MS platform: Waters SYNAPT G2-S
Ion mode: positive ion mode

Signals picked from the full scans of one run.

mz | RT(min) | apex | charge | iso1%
563.289 | 0.14 | 1.7e3 | - | -
456.305 | 0.17 | 2.5e3 | - | -
805.473 | 0.17 | 2.2e3 | - | -
469.863 | 0.17 | 1.7e3 | - | -
449.362 | 0.21 | 3.3e3 | - | -
721.418 | 0.21 | 1.8e3 | - | -
666.387 | 0.23 | 2.5e3 | - | -
327.214 | 0.24 | 5.9e3 | - | -
515.399 | 0.26 | 5.0e4 | - | -
579.519 | 0.26 | 1.9e4 | 1 | 43
517.406 | 0.26 | 6.7e3 | - | -
647.442 | 0.26 | 5.9e3 | - | -
663.435 | 0.26 | 5.2e3 | - | -
607.549 | 0.28 | 2.0e4 | 1 | 48
895.540 | 0.29 | 3.6e3 | - | -
283.128 | 0.33 | 5.1e3 | - | -
550.614 | 0.36 | 4.4e4 | 1 | 45
799.443 | 0.36 | 8.4e3 | 1 | 59
323.157 | 0.36 | 8.3e3 | - | -
336.161 | 0.36 | 8.1e3 | - | -
313.160 | 0.36 | 7.5e3 | - | -
668.447 | 0.36 | 7.2e3 | - | -
356.182 | 0.36 | 7.1e3 | - | -
366.200 | 0.36 | 6.7e3 | - | -
669.604 | 0.36 | 5.8e3 | - | -
343.184 | 0.36 | 5.3e3 | - | -
371.197 | 0.36 | 4.9e3 | - | -
250.888 | 0.36 | 4.4e3 | - | -
459.228 | 0.38 | 3.4e5 | 1 | 25
431.198 | 0.38 | 2.2e5 | 1 | 23
341.296 | 0.38 | 2.0e5 | 1 | 23
246.856 | 0.38 | 1.4e5 | 1 | 8
459.088 | 0.38 | 1.1e5 | 1 | 28
127.977 | 0.38 | 1.0e5 | 1 | 7
817.246 | 0.38 | 9.7e4 | 1 | 55
393.126 | 0.38 | 8.6e4 | 1 | 23
97.967 | 0.38 | 7.5e4 | - | -
141.956 | 0.38 | 6.8e4 | 1 | 8
222.098 | 0.38 | 6.2e4 | 1 | 27
337.174 | 0.38 | 6.0e4 | 1 | 36
